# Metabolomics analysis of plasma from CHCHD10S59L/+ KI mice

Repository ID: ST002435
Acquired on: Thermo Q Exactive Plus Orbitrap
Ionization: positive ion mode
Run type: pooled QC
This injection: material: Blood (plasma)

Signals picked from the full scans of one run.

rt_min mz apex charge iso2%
3.72 377.154 2.1e6 - -
3.72 61.041 1.3e6 - -
3.74 228.129 7.3e5 - -
3.74 448.264 4.5e5 - -
3.74 115.064 2.3e6 - -
3.75 419.257 7.5e5 - -
3.76 273.106 2.0e6 - -
3.76 378.158 4.5e5 - -
3.77 61.041 1.3e6 - -
3.77 86.072 4.8e5 - -
3.79 152.107 7.1e5 1 -
3.79 106.087 1.9e6 - -
3.79 155.155 1.3e6 - -
3.80 201.984 1.7e6 - -
3.80 114.034 4.7e5 - -
3.81 83.061 1.3e6 - -
3.82 114.035 4.6e5 - -
3.82 462.243 5.5e5 - -
3.83 114.079 9.1e5 - -
3.83 312.201 6.7e5 - -
3.84 61.041 1.3e6 - -
3.85 83.061 1.3e6 - -
3.85 114.054 6.9e5 - -
3.91 365.107 8.5e5 - -
3.91 217.119 2.9e6 1 -
3.95 476.308 1.3e6 - -
3.96 154.123 4.4e5 - -
3.96 353.208 4.4e5 - -
3.98 170.118 1.2e6 1 -
3.98 144.983 9.6e5 - -
3.98 325.250 7.7e5 - -
3.98 305.133 7.5e5 1 -
3.98 240.079 6.9e5 1 34
3.98 188.129 4.1e5 - -
3.99 240.179 5.9e5 - -
4.03 342.140 1.6e6 - -
4.03 214.156 6.5e5 - -
4.03 173.093 4.9e5 - -
4.03 203.103 6.2e5 - -
4.04 403.217 7.9e5 1 -
4.06 184.064 1.9e6 - -
4.06 404.238 6.3e5 - -
4.09 258.171 3.1e6 1 -
4.09 435.252 7.4e5 - -
4.11 434.248 2.8e6 - -
4.11 175.072 6.5e5 - -
4.11 158.045 5.5e5 - -
4.12 160.061 4.4e5 - -
4.16 86.061 1.1e6 - -
4.16 170.118 1.1e6 1 -
4.17 151.116 8.9e5 - -
4.19 248.223 4.4e5 - -
4.19 305.133 4.8e5 - -
4.22 219.098 6.6e5 1 -
4.24 323.234 4.8e5 - -
4.24 321.218 1.9e6 1 -
4.26 172.061 1.9e6 - -
4.26 84.045 7.8e5 - -
4.26 305.133 5.3e5 1 -
4.27 171.077 6.9e5 - -
4.27 433.236 6.3e5 - -
4.28 190.091 7.1e5 - -
4.28 143.082 4.7e5 - -
4.29 118.087 3.0e6 - -
4.29 418.158 6.2e5 - -
4.29 432.233 2.5e6 - -
4.29 211.069 1.2e6 1 -
4.29 330.203 5.1e5 1 -
4.31 414.133 7.3e5 - -
4.32 252.079 5.9e5 1 -
4.32 430.128 4.5e5 1 -
4.33 229.228 6.9e5 - -
4.34 243.171 4.7e5 - -
4.34 197.054 6.3e5 - -
4.36 175.072 9.8e5 1 -
4.36 316.188 2.5e6 1 -
4.37 300.290 1.6e6 1 -
4.38 383.255 5.4e5 - -
4.46 420.233 1.5e6 1 -
4.46 323.164 4.6e5 - -
4.46 504.835 4.0e5 1 -
4.58 314.182 4.1e5 1 -
4.59 448.343 4.4e5 - -
4.61 60.057 8.6e5 - -
4.62 520.334 9.1e5 - -
4.62 126.008 7.4e5 - -
4.62 72.082 6.5e5 - -
4.64 626.083 1.4e6 - -
4.64 253.033 6.3e5 - -
4.65 501.067 2.0e6 - -
4.66 751.098 7.2e5 - -
4.66 376.052 1.1e6 - -
4.67 128.027 9.8e5 - -
4.67 160.108 5.9e5 - -
4.67 127.019 6.3e5 - -
4.68 127.022 1.3e6 - -
4.68 231.098 5.7e5 - -
4.69 342.140 2.7e6 1 -
4.69 61.041 1.1e6 - -
4.69 273.262 5.1e5 - -
4.69 167.049 2.3e6 - -
4.69 305.135 1.5e6 1 -
4.69 189.087 1.0e6 - -
4.69 203.103 9.1e5 1 -
4.69 171.077 8.2e5 1 -
4.69 180.087 7.2e5 - -
4.69 494.813 5.6e5 - -
4.69 153.066 4.6e5 - -
4.69 233.114 4.5e5 - -
4.69 245.114 4.0e5 - -
4.70 173.092 7.9e5 - -
4.70 330.203 6.2e5 - -
4.70 125.985 4.7e5 - -
4.70 126.008 1.2e6 - -
4.70 70.066 7.1e5 - -
4.70 168.044 4.0e5 - -
4.71 272.259 2.7e6 - -
4.71 126.037 1.2e6 - -
4.72 61.041 1.2e6 - -
4.72 303.072 8.5e5 1 -
4.72 127.039 5.7e5 - -
4.72 418.217 4.3e5 - -
4.73 351.138 1.0e6 1 -
4.73 303.949 6.6e5 - -
4.73 120.102 4.6e5 - -
4.73 128.082 4.1e5 - -
4.74 428.375 1.5e6 1 4
4.75 126.007 6.4e5 - -
4.76 61.041 1.1e6 - -
4.77 74.072 2.6e6 - -
4.77 757.107 5.6e5 1 32
4.78 382.061 1.6e6 1 11
4.78 173.057 6.8e5 - -
4.79 388.069 5.9e5 - -
4.79 132.031 1.6e6 - -
4.80 319.151 1.2e6 1 -
4.80 311.143 5.3e5 - -
4.82 114.067 1.9e6 1 -
4.82 83.061 1.9e6 - -
4.82 143.082 8.1e5 - -
4.82 97.040 8.0e5 - -
4.82 179.065 6.6e5 - -
4.82 194.137 6.2e5 - -
4.82 113.071 6.2e5 - -
4.82 446.249 5.2e5 - -
4.82 348.149 1.6e6 1 -
4.82 793.156 9.9e5 1 32
4.83 118.123 5.3e5 - -
4.83 792.155 5.1e5 - -
4.85 138.039 1.4e6 - -
4.86 112.087 2.4e6 - -
4.86 156.121 1.6e6 - -
4.86 184.116 1.5e6 - -
4.86 178.142 7.4e5 - -
4.89 232.153 8.7e5 1 -
4.91 194.137 4.0e5 - -
4.91 406.217 5.0e5 1 -
4.91 156.102 4.1e5 - -
4.92 201.087 5.6e5 - -
4.92 143.082 1.4e6 1 -
4.92 173.093 8.3e5 - -
4.92 231.098 7.8e5 - -
4.92 125.071 7.7e5 - -
4.92 171.077 5.5e5 - -
4.92 425.347 5.4e5 - -
4.92 245.114 4.8e5 - -
4.92 159.077 4.6e5 - -
4.92 81.046 4.5e5 - -
4.92 214.090 1.3e6 - -
4.92 189.087 6.7e5 - -
4.92 203.103 6.0e5 - -
4.94 424.343 1.8e6 - -
4.94 102.092 7.0e5 - -
4.95 471.797 4.4e5 - -
4.97 61.041 1.0e6 - -
4.97 198.168 2.5e6 - -
4.99 174.149 2.4e6 - -
5.00 122.097 2.3e6 - -
5.02 61.041 9.7e5 - -
5.02 140.082 8.4e5 1 -
5.03 401.347 1.7e6 - -
5.04 114.092 6.4e5 - -
5.05 494.813 5.7e5 - -
5.05 140.082 8.6e5 - -
5.06 223.989 6.0e5 - -
5.07 418.158 4.4e5 - -
5.07 209.096 5.2e5 - -
5.09 398.328 2.2e6 1 -
5.09 61.041 9.9e5 - -
5.10 159.158 1.0e6 1 -
5.11 245.093 4.7e5 1 -
5.12 339.156 7.3e5 - -
5.16 111.056 1.2e6 - -
5.16 242.176 1.1e6 1 -
5.16 322.131 8.7e5 - -
5.16 396.312 5.5e5 1 -
5.17 289.101 4.9e5 - -
5.19 319.151 4.5e5 - -
5.19 305.135 4.3e5 - -
5.19 195.123 4.1e5 - -
5.20 504.835 4.1e5 - -
5.22 88.076 2.4e6 1 -
5.22 370.296 2.0e6 1 -
5.24 267.146 4.6e5 - -
5.25 342.140 2.3e6 1 3
5.25 271.202 4.8e5 - -
5.26 490.819 8.2e5 - -
5.27 174.149 9.8e5 1 -
5.27 564.361 6.7e5 - -
5.27 188.129 5.0e5 - -
5.28 99.092 5.2e5 - -
5.30 372.312 2.9e6 1 -
5.33 116.082 4.3e5 - -
5.35 346.223 6.2e5 - -
5.38 275.143 1.2e6 1 -
5.38 272.136 4.9e5 1 -
5.38 368.281 5.7e5 - -
5.39 297.182 1.0e6 1 -
5.39 196.108 4.7e5 1 -
5.45 359.189 1.1e6 1 29
5.46 242.150 6.4e5 1 -
5.48 143.082 1.1e6 - -
5.48 173.093 8.3e5 - -
5.48 189.087 7.3e5 - -
5.48 203.103 5.1e5 - -
5.48 330.203 4.3e5 - -
5.50 134.118 2.2e6 - -
5.50 125.071 1.0e6 - -
5.50 170.118 9.0e5 - -
5.50 171.077 6.5e5 - -
5.50 231.098 6.0e5 - -
5.50 305.135 5.8e5 - -
5.50 113.071 5.4e5 - -
5.50 153.066 4.5e5 - -
5.50 97.040 4.2e5 - -
5.50 201.087 4.0e5 - -
5.51 267.117 2.6e6 1 -
5.54 527.851 4.9e5 - -
5.58 160.108 5.7e5 - -
5.58 130.159 6.0e5 - -
5.59 321.218 6.3e5 - -
5.59 86.097 1.3e6 - -
5.61 344.281 1.1e6 - -
5.61 124.087 4.6e5 - -
5.62 167.093 1.7e6 - -
5.65 186.088 4.9e5 1 -
5.65 74.061 1.4e6 1 -
5.75 559.333 6.9e5 1 -
5.75 325.249 5.1e5 - -
5.75 215.176 4.9e5 1 -
5.75 143.082 5.6e5 - -
5.75 315.229 5.3e5 - -
5.76 174.124 9.4e5 - -
5.76 172.120 5.2e5 - -
5.79 116.107 1.4e6 1 -
5.79 98.097 5.4e5 - -
5.81 182.986 7.7e5 - -
5.81 287.234 1.3e6 1 -
5.81 272.136 4.2e5 - -
5.84 131.090 5.9e5 - -
5.87 681.497 6.8e5 2 -
5.87 456.333 6.9e5 1 -
5.87 608.387 5.8e5 - -
5.89 226.144 1.5e6 - -
5.89 335.197 7.5e5 1 -
5.89 72.082 9.5e5 - -
5.89 143.073 4.5e5 - -
5.90 149.101 7.7e5 - -
5.90 342.140 1.7e6 1 -
5.90 130.065 1.1e6 - -
5.90 181.109 4.8e5 - -
5.91 191.107 9.8e5 1 -
5.91 142.065 4.5e5 - -
5.91 314.197 4.4e5 - -
5.91 577.413 5.5e5 1 -
5.91 130.065 1.3e6 - -
5.91 117.058 7.0e5 - -
5.91 115.055 5.7e5 - -
5.91 374.208 5.1e5 - -
5.92 170.060 2.0e6 1 -
5.92 143.073 7.2e5 - -
5.92 337.213 5.4e5 1 -
5.92 166.087 1.3e6 - -
5.92 158.118 7.2e5 - -
5.93 209.092 1.5e6 1 -
5.93 61.041 7.8e5 - -
5.93 86.061 7.7e5 - -
5.93 160.076 6.7e5 - -
5.93 145.076 6.6e5 - -
5.93 143.082 5.6e5 - -
5.93 218.093 4.6e5 - -
5.93 132.081 2.5e6 1 -
5.93 157.076 1.2e6 - -
5.93 120.081 1.0e6 1 -
5.93 366.276 8.0e5 1 -
5.93 192.065 6.6e5 - -
5.93 142.065 5.6e5 - -
5.93 329.244 5.1e5 - -
5.93 150.128 5.0e5 - -
5.93 667.481 4.4e5 1 -
5.93 255.207 4.0e5 - -
5.94 323.234 7.0e5 1 -
5.95 74.097 1.3e6 - -
5.95 475.134 9.7e5 1 -
5.95 74.061 4.8e5 - -
5.95 701.207 4.0e5 1 -
5.95 343.110 5.4e5 - -
5.96 362.242 7.0e5 1 -
5.96 543.122 6.0e5 1 -
5.96 316.249 6.8e5 1 -
5.96 132.102 2.9e6 1 -
5.96 210.111 9.9e5 - -
5.96 143.082 8.0e5 - -
5.96 111.056 7.5e5 - -
5.96 125.071 7.3e5 - -
5.96 375.211 5.3e5 - -
5.96 173.093 5.2e5 - -
5.96 113.072 4.8e5 - -
5.97 385.037 2.4e6 1 -
5.97 317.049 1.1e6 1 -
5.97 521.012 4.3e5 1 -
5.98 453.025 5.2e5 1 -
5.98 289.101 4.1e5 1 -
5.98 72.082 1.2e6 - -
5.99 116.107 1.1e6 1 -
5.99 173.079 5.0e5 - -
5.99 80.949 1.4e6 - -
5.99 82.946 5.4e5 - -
6.00 497.347 9.2e5 1 -
6.00 217.105 5.3e5 - -
6.00 475.365 5.3e5 1 -
6.00 282.229 4.3e5 1 -
6.00 230.064 1.6e6 - -
6.00 211.069 9.9e5 - -
6.00 218.920 7.5e5 - -
6.01 191.082 5.9e5 - -
6.02 174.124 9.0e5 - -
6.02 556.861 8.4e5 - -
6.02 692.837 5.5e5 - -
6.03 102.092 7.2e5 - -
6.06 227.041 6.6e5 - -
6.06 839.344 5.8e5 - -
6.07 703.368 5.4e5 - -
6.08 771.857 2.6e6 1 -
6.08 146.081 2.7e6 - -
6.08 432.919 2.4e6 - -
6.08 170.079 2.1e6 - -
6.08 704.870 1.2e6 - -
6.08 839.845 1.1e6 - -
6.09 805.349 1.5e6 2 -
6.09 668.872 1.1e6 - -
6.09 128.071 9.3e5 - -
6.09 135.003 6.4e5 - -
6.10 771.356 1.4e6 - -
6.10 156.063 5.7e5 - -
6.10 636.883 1.4e6 - -
6.11 228.085 7.6e5 - -
6.12 270.978 4.3e5 - -
6.12 737.362 9.0e5 - -
6.12 184.058 5.5e5 - -
6.12 132.004 1.9e6 - -
6.13 199.991 4.9e5 - -
6.13 227.042 7.3e5 - -
6.13 91.000 4.2e5 - -
6.14 90.986 1.0e6 - -
6.14 83.061 9.5e5 - -
6.14 211.070 9.1e5 - -
6.15 364.122 2.7e6 1 -
6.15 226.988 1.7e6 - -
6.15 556.861 9.2e5 - -
6.15 158.985 7.7e5 - -
6.15 623.319 7.6e5 1 -
6.15 645.300 6.5e5 1 -
6.15 760.825 5.9e5 - -
6.16 216.923 3.0e6 - -
6.16 230.064 1.9e6 1 -
6.16 420.886 1.6e6 - -
6.16 352.899 1.1e6 - -
6.16 202.069 9.8e5 - -
6.16 624.849 9.6e5 - -
6.16 327.117 9.4e5 - -
6.16 218.920 9.3e5 - -
6.16 692.837 6.6e5 - -
6.16 490.871 4.1e5 - -
6.16 128.071 1.1e6 - -
6.16 226.862 6.3e5 - -
6.17 488.874 1.2e6 - -
6.18 319.151 2.1e6 - -
6.18 80.949 1.4e6 - -
6.18 422.883 5.7e5 - -
6.18 365.107 4.5e5 - -
6.19 227.043 4.9e5 - -
6.20 88.076 8.3e5 - -
6.21 332.039 1.4e6 1 -
6.21 400.027 7.4e5 - -
6.21 60.045 4.2e5 - -
6.21 80.949 1.3e6 - -
6.22 310.020 1.5e6 - -
6.22 468.015 4.3e5 - -
6.22 169.986 4.2e5 - -
